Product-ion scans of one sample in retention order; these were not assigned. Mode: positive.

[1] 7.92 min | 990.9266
(127.0562, 21) | (145.0721, 26) | (163.0845, 63) | (164.0881, 11) | (185.0764, 9) | (289.1386, 12) | (325.1592, 100) | (326.1638, 17) | (343.1954, 11) | (347.1488, 24) | (423.1575, 9) | (487.2415, 25) | (649.3124, 8) | (833.3738, 10)

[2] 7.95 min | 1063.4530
(127.0594, 8) | (145.0703, 22) | (163.0858, 33) | (325.1628, 100) | (326.1632, 13) | (327.1673, 7) | (487.2386, 33) | (488.2472, 8) | (568.2738, 4) | (649.3149, 17) | (650.3228, 6) | (811.4020, 11)

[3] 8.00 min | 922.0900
(129.0381, 35) | (183.9880, 35) | (185.0615, 44) | (214.9960, 40) | (278.9041, 36) | (312.1653, 34) | (325.1579, 100) | (338.1520, 32) | (470.1979, 37) | (552.9732, 34) | (680.0762, 46) | (700.8921, 36) | (758.3438, 33) | (920.4200, 37)

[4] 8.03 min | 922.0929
(145.0710, 53) | (163.0820, 44) | (180.1217, 57) | (187.1335, 62) | (204.1209, 43) | (325.1666, 100) | (353.1416, 67) | (461.5390, 41) | (462.9646, 40) | (481.9689, 40) | (499.2878, 48) | (561.9199, 45) | (562.0754, 49) | (831.3649, 40)

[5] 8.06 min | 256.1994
(96.1233, 6) | (98.0756, 6) | (124.1262, 10) | (135.0597, 9) | (152.1271, 23) | (168.1693, 6) | (169.1609, 62) | (185.1308, 7) | (196.1490, 6) | (197.1592, 100) | (198.1624, 7) | (230.0714, 6) | (239.1872, 10) | (251.1206, 6)

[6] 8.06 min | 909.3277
(98.9972, 13) | (127.0541, 13) | (130.1063, 10) | (145.0700, 18) | (163.0846, 15) | (185.0699, 10) | (225.0522, 100) | (243.0611, 50) | (244.0665, 10) | (261.0838, 13) | (325.1653, 27) | (405.1375, 66) | (406.1555, 12) | (505.8145, 9)

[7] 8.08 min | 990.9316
(145.0725, 21) | (163.0820, 10) | (180.1135, 15) | (325.1658, 100) | (326.1648, 26) | (342.1921, 24) | (405.1174, 11) | (405.1502, 20) | (487.2375, 40) | (532.4899, 9) | (649.3194, 9) | (671.3050, 9) | (672.2997, 9) | (811.3959, 13)

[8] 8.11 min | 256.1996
(98.0768, 15) | (99.1093, 5) | (112.0618, 5) | (127.1021, 6) | (167.1422, 9) | (168.1773, 6) | (169.1586, 44) | (189.8948, 4) | (195.1441, 5) | (197.1569, 100) | (198.1551, 4) | (222.9899, 4) | (239.1826, 7)

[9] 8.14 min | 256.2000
(98.0753, 30) | (110.0957, 5) | (112.1021, 8) | (124.1336, 6) | (125.1290, 5) | (127.1076, 8) | (152.1310, 20) | (168.1739, 5) | (169.1567, 65) | (170.1595, 18) | (195.1030, 5) | (197.1580, 100) | (198.1623, 22) | (222.9925, 5)

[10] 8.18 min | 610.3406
(127.1049, 51) | (155.1054, 51) | (171.1016, 20) | (189.1163, 35) | (211.1394, 8) | (250.1532, 9) | (268.1707, 34) | (286.1832, 100) | (287.1868, 13) | (325.2039, 25) | (422.2685, 15) | (454.2986, 9) | (456.2810, 29) | (553.3459, 15)

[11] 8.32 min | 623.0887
(289.9882, 9) | (311.9979, 6) | (332.0054, 13) | (352.0120, 8) | (394.0314, 20) | (414.0423, 16) | (416.0359, 14) | (456.0576, 18) | (458.0525, 6) | (476.0653, 23) | (478.0619, 39) | (540.0899, 100) | (541.0921, 14) | (558.1042, 36)

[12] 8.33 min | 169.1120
(95.0779, 24) | (96.0931, 41) | (97.0961, 27) | (98.0768, 100) | (104.0737, 17) | (113.1258, 21) | (124.0926, 60) | (125.1253, 29) | (141.1213, 89) | (142.1280, 18) | (152.0916, 21) | (153.0933, 24) | (154.1008, 31) | (167.1051, 42)

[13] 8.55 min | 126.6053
(97.0924, 14) | (99.1065, 24) | (105.0611, 34) | (107.0775, 37) | (108.0847, 43) | (109.0911, 100) | (112.0788, 22) | (118.0686, 14) | (119.0772, 35) | (120.1031, 26) | (121.0912, 40) | (123.0744, 71) | (123.1134, 23) | (125.0907, 23)

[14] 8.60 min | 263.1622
(116.0875, 13) | (117.0938, 6) | (120.0989, 100) | (149.1276, 7) | (163.1110, 6) | (164.1226, 7) | (165.1235, 11) | (177.1320, 9) | (182.1516, 6) | (189.1699, 7) | (193.1666, 18) | (207.1816, 56) | (234.2102, 7) | (235.1844, 7)

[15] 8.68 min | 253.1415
(129.1215, 17) | (137.0446, 100) | (138.0480, 9) | (163.1115, 5) | (193.1630, 63) | (194.1682, 10) | (237.1271, 7)

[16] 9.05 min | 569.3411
(136.0949, 5) | (182.1083, 5) | (247.1471, 7) | (250.1729, 100) | (251.1760, 15) | (265.1887, 10) | (277.1984, 5) | (293.1665, 7) | (435.2800, 11) | (436.2803, 5) | (478.3524, 5) | (505.3715, 72) | (506.3744, 15) | (507.3807, 5)

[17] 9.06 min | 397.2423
(116.0887, 100) | (120.0993, 48) | (137.0422, 37) | (141.0864, 21) | (141.1207, 15) | (155.1044, 13) | (169.0892, 15) | (170.0916, 15) | (173.1201, 13) | (207.1464, 15) | (207.1783, 29) | (229.1915, 38) | (266.1585, 20) | (352.2709, 15)

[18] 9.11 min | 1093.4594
(415.1617, 10) | (443.1594, 17) | (444.1617, 8) | (511.2401, 6) | (529.2571, 35) | (530.2582, 12) | (547.2706, 100) | (548.2734, 33) | (549.2719, 12)

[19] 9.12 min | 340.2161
(116.0871, 11) | (137.0445, 6) | (177.1613, 6) | (181.1248, 100) | (182.1293, 20) | (197.1567, 14) | (198.1561, 5) | (207.1801, 6) | (209.1253, 42) | (210.0984, 11) | (229.1911, 20) | (276.2078, 5) | (302.1202, 6) | (323.2380, 5)

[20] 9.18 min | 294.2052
(129.1258, 63) | (130.0842, 78) | (132.1342, 48) | (135.0904, 42) | (136.0972, 81) | (167.1111, 93) | (184.1276, 51) | (193.1607, 52) | (196.0200, 46) | (207.0927, 58) | (207.1720, 42) | (249.1966, 54) | (250.1539, 100) | (264.1180, 41)

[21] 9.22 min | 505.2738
(137.0434, 20) | (197.1608, 7) | (220.1300, 28) | (221.1343, 10) | (233.2294, 5) | (243.1680, 5) | (245.1610, 6) | (265.1568, 100) | (266.1630, 16) | (283.1673, 6) | (369.2715, 11) | (401.2026, 7) | (487.2983, 12) | (488.2957, 5)

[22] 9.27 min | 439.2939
(116.0882, 100) | (117.0911, 5) | (137.0464, 7) | (156.1049, 5) | (183.1394, 49) | (184.1446, 6) | (197.1561, 16) | (207.1835, 7) | (211.1401, 15) | (211.1772, 8) | (215.1806, 5) | (225.1584, 8) | (246.1189, 5) | (252.2084, 11)

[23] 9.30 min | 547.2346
(258.9950, 19) | (315.0439, 22) | (316.0088, 21) | (370.0445, 20) | (371.0460, 20) | (372.0428, 100) | (373.0486, 32) | (397.1479, 29) | (398.1365, 14) | (415.1591, 54) | (416.1636, 13) | (443.1610, 18) | (511.2460, 20) | (529.2608, 13)

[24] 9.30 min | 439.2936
(116.0885, 100) | (137.0441, 7) | (162.0469, 6) | (177.0985, 5) | (183.1414, 75) | (184.1496, 4) | (197.1586, 19) | (211.1418, 13) | (211.1789, 6) | (215.1694, 5) | (229.1903, 22) | (252.2145, 7) | (267.1727, 17) | (437.2439, 5)

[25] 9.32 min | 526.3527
(113.1264, 17) | (179.1463, 13) | (179.1812, 12) | (196.1754, 31) | (207.1792, 16) | (239.1763, 14) | (254.1879, 12) | (303.1844, 23) | (307.2624, 19) | (351.2947, 55) | (352.2980, 15) | (415.3035, 29) | (462.3808, 100) | (463.3860, 23)

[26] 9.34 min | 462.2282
(120.0990, 9) | (129.1212, 10) | (137.0454, 68) | (154.0719, 11) | (190.1846, 12) | (220.1303, 100) | (221.1355, 10) | (301.1241, 8) | (318.2276, 9) | (364.2431, 8) | (401.1968, 11) | (442.3037, 29) | (443.3059, 27) | (460.3140, 10)

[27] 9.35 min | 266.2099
(123.0741, 7) | (164.1218, 5) | (165.1284, 15) | (179.1832, 5) | (207.1816, 100) | (208.1837, 15)

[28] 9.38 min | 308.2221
(95.0926, 30) | (136.0829, 100) | (144.1107, 51) | (151.1049, 25) | (179.1394, 44) | (189.1416, 25) | (207.1355, 25) | (217.1333, 31) | (222.0931, 29) | (262.1926, 29) | (263.2039, 51) | (265.1630, 29) | (290.1769, 38) | (306.2330, 32)

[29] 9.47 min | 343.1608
(124.0575, 19) | (150.1134, 19) | (152.0826, 12) | (153.0485, 11) | (184.1626, 17) | (188.0641, 20) | (195.0715, 17) | (195.1408, 11) | (196.0772, 76) | (196.1246, 18) | (209.0843, 44) | (228.0758, 12) | (279.1775, 100) | (280.1725, 12)

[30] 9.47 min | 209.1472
(121.0937, 27) | (123.0741, 100) | (124.0827, 14) | (137.0936, 12) | (148.0914, 13) | (149.0943, 62) | (163.1483, 79) | (164.0424, 21) | (164.1488, 16) | (165.1281, 16) | (166.0659, 13) | (166.0969, 29) | (167.1072, 29) | (191.1467, 38)

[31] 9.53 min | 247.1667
(100.0930, 6) | (103.0689, 15) | (105.0875, 19) | (120.0977, 56) | (121.1060, 7) | (129.0901, 17) | (146.0841, 7) | (154.0902, 8) | (158.0965, 7) | (174.1540, 100) | (175.1544, 13) | (202.1183, 8) | (202.1518, 6) | (219.1822, 13)

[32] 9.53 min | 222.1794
(109.0863, 6) | (111.1113, 24) | (125.0794, 11) | (135.1107, 10) | (138.0839, 7) | (150.1271, 8) | (151.1336, 23) | (152.1018, 7) | (165.0466, 8) | (177.1342, 6) | (178.1250, 18) | (179.1328, 100) | (180.1422, 23) | (193.1496, 9)

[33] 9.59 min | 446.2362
(109.0452, 12) | (121.0444, 33) | (122.0518, 11) | (129.1258, 17) | (130.1210, 14) | (137.0448, 88) | (181.1604, 11) | (190.1849, 25) | (204.1336, 100) | (207.1801, 11) | (220.1308, 27) | (283.1696, 13) | (292.2068, 13) | (386.1978, 19)

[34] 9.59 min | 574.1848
(97.0416, 6) | (136.0824, 100) | (137.0492, 4) | (137.0883, 4) | (227.1024, 6) | (263.1829, 11) | (264.1849, 6) | (291.0945, 4) | (360.2492, 10) | (361.2588, 8) | (475.3314, 4) | (572.3901, 11)

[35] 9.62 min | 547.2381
(315.0444, 48) | (332.0758, 30) | (333.0604, 19) | (397.1496, 72) | (398.1332, 28) | (401.1448, 25) | (415.1639, 100) | (416.1632, 27) | (417.1656, 18) | (443.1640, 45) | (511.2476, 64) | (512.2460, 21) | (529.2562, 37) | (530.2604, 20)

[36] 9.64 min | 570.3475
(136.0820, 46) | (225.1559, 7) | (263.1811, 100) | (264.1836, 13) | (269.1669, 7) | (295.2065, 5) | (297.2188, 14) | (308.2081, 7) | (314.2366, 5) | (360.2497, 73) | (361.2481, 14) | (362.2545, 5)

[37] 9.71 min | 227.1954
(95.0768, 10) | (98.1123, 17) | (114.0577, 12) | (114.1080, 28) | (130.0905, 10) | (152.9781, 10) | (154.1853, 32) | (156.1073, 11) | (158.0511, 59) | (162.0847, 11) | (182.1830, 26) | (199.2209, 9) | (212.0709, 100) | (213.0700, 15)

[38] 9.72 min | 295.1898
(120.0996, 47) | (125.0900, 10) | (165.1287, 15) | (179.1850, 9) | (186.1155, 9) | (193.1307, 16) | (196.1273, 33) | (207.1815, 100) | (208.1832, 20) | (224.2118, 15) | (231.1566, 12) | (232.1374, 11) | (233.1379, 14) | (247.1619, 32)

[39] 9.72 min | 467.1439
(190.0614, 28) | (190.1404, 10) | (212.1083, 15) | (245.1380, 9) | (295.1068, 22) | (349.1605, 9) | (353.3066, 10) | (365.1569, 40) | (390.1916, 100) | (391.1951, 32) | (392.1863, 11) | (434.1908, 13) | (464.3928, 32) | (465.3916, 9)

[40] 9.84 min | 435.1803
(128.0893, 35) | (137.0463, 93) | (138.0491, 13) | (145.1194, 40) | (159.1038, 12) | (224.1234, 11) | (235.1451, 41) | (236.1289, 13) | (237.1279, 14) | (264.1260, 17) | (281.1597, 100) | (282.1622, 13) | (299.1721, 18) | (388.2400, 10)

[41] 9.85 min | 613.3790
(172.0656, 5) | (196.1244, 30) | (309.2279, 79) | (310.2310, 15) | (325.2050, 5) | (327.1867, 100) | (328.1920, 15) | (329.1902, 5)

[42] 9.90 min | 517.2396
(129.1230, 36) | (137.0449, 15) | (192.0570, 7) | (218.0793, 40) | (234.1146, 8) | (235.1097, 13) | (236.0941, 46) | (251.1425, 25) | (253.1218, 100) | (254.1286, 7) | (265.1600, 8) | (381.2402, 48) | (382.2411, 10) | (432.2079, 11)

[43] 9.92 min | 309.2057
(140.0891, 7) | (165.1299, 8) | (165.1672, 8) | (170.0734, 7) | (172.0621, 7) | (179.1359, 8) | (180.0722, 10) | (196.1261, 9) | (207.1821, 100) | (208.0947, 8) | (208.1880, 12) | (224.2134, 20) | (261.1166, 17) | (263.1261, 10)

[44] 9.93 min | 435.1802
(128.0910, 7) | (137.0445, 100) | (138.0486, 10) | (145.1194, 24) | (154.0716, 11) | (166.0751, 4) | (218.1149, 7) | (235.1451, 14) | (264.1288, 19) | (281.1584, 66) | (282.1622, 8) | (417.1992, 4)

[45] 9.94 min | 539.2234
(137.0439, 12) | (146.1101, 10) | (189.1329, 10) | (207.1868, 12) | (210.1578, 13) | (320.2097, 12) | (342.1747, 32) | (366.1563, 10) | (370.0453, 10) | (403.2236, 100) | (404.2253, 14) | (478.2191, 14) | (521.2432, 14) | (536.3697, 10)

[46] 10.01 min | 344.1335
(159.0800, 11) | (183.0836, 23) | (270.1473, 13) | (271.1332, 16) | (272.1371, 11) | (273.1466, 27) | (298.1445, 22) | (299.1311, 25) | (300.1370, 11) | (301.1461, 100) | (302.1487, 21) | (316.1588, 76) | (317.1599, 19) | (326.1449, 17)

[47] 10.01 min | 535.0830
(293.0525, 11) | (308.0237, 6) | (317.0561, 4) | (361.0600, 5) | (362.0466, 4) | (363.0500, 100) | (364.0526, 17) | (365.0472, 10)

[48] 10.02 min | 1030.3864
(343.1517, 26) | (344.1575, 100) | (345.1625, 19) | (685.2928, 7)

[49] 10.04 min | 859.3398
(305.1601, 41) | (306.1617, 6) | (441.1976, 100) | (442.2013, 22)

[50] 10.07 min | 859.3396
(305.1595, 43) | (306.1637, 8) | (441.1981, 100) | (442.2009, 21)

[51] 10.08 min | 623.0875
(289.9897, 7) | (332.0078, 19) | (352.0200, 11) | (354.0120, 8) | (394.0339, 30) | (414.0405, 17) | (416.0393, 15) | (456.0603, 25) | (458.0579, 11) | (476.0727, 26) | (478.0674, 46) | (540.0953, 100) | (541.0964, 15) | (558.1069, 36)

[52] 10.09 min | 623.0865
(289.9870, 6) | (332.0056, 9) | (352.0164, 10) | (374.0237, 5) | (394.0329, 18) | (414.0441, 13) | (416.0396, 19) | (456.0587, 13) | (458.0535, 5) | (476.0702, 18) | (478.0674, 34) | (540.0931, 100) | (541.0970, 10) | (558.1067, 30)

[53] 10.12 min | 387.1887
(105.0497, 100) | (106.0536, 5) | (137.0450, 43) | (138.0463, 7) | (162.1200, 5) | (188.1368, 22) | (197.1046, 4) | (215.1525, 24) | (220.1294, 13) | (221.1406, 6) | (233.1652, 12) | (234.1520, 4) | (251.1794, 55) | (252.1803, 5)

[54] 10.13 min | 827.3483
(229.1927, 8) | (243.1192, 7) | (273.1645, 68) | (283.1763, 6) | (305.1616, 9) | (381.1494, 6) | (409.2027, 100) | (410.2111, 20) | (441.1942, 29) | (442.2049, 9) | (443.2000, 7) | (463.1863, 6) | (471.2227, 7) | (496.3169, 6)

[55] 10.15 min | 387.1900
(104.0232, 7) | (105.0490, 100) | (106.0524, 10) | (112.0936, 9) | (129.1202, 7) | (137.0446, 62) | (150.1200, 7) | (188.1360, 95) | (215.1514, 13) | (217.1653, 7) | (227.1587, 8) | (233.1703, 10) | (234.1483, 8) | (251.1787, 30)

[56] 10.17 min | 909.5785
(226.1550, 54) | (245.1376, 36) | (276.2766, 45) | (391.2269, 56) | (739.5917, 34) | (757.6075, 40) | (786.5863, 31) | (803.6066, 52) | (804.6020, 61) | (821.6200, 100) | (822.6171, 42) | (845.6420, 35) | (891.6270, 73) | (892.6331, 56)

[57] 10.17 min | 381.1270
(190.0624, 100) | (191.0663, 20) | (301.1495, 7) | (363.1410, 13)

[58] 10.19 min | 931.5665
(493.3091, 17) | (573.3986, 17) | (601.4332, 19) | (779.5911, 36) | (780.5952, 23) | (823.6201, 100) | (824.6320, 28) | (843.6114, 60) | (844.6080, 30) | (867.6378, 49) | (868.6464, 26) | (887.6291, 82) | (888.6407, 39) | (889.6387, 31)

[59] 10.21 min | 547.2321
(230.0774, 20) | (315.0088, 18) | (315.0437, 22) | (333.0661, 29) | (363.0454, 53) | (397.1481, 65) | (398.1390, 20) | (399.1355, 24) | (415.1721, 100) | (416.1634, 24) | (443.1633, 30) | (511.2404, 25) | (512.2621, 31) | (529.2562, 30)

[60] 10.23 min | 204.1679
(97.0265, 26) | (117.0899, 31) | (120.0734, 25) | (134.0977, 28) | (135.1194, 23) | (146.0830, 46) | (147.1013, 73) | (160.1155, 66) | (161.1221, 98) | (162.0908, 19) | (162.1306, 100) | (163.1373, 36) | (186.0803, 30) | (188.0791, 20)

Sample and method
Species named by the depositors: Colostethus panamansis
Acquired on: maXis
Setting: dorsal skin
Medium: R2A broth
Extract: ethyl acetate
Project: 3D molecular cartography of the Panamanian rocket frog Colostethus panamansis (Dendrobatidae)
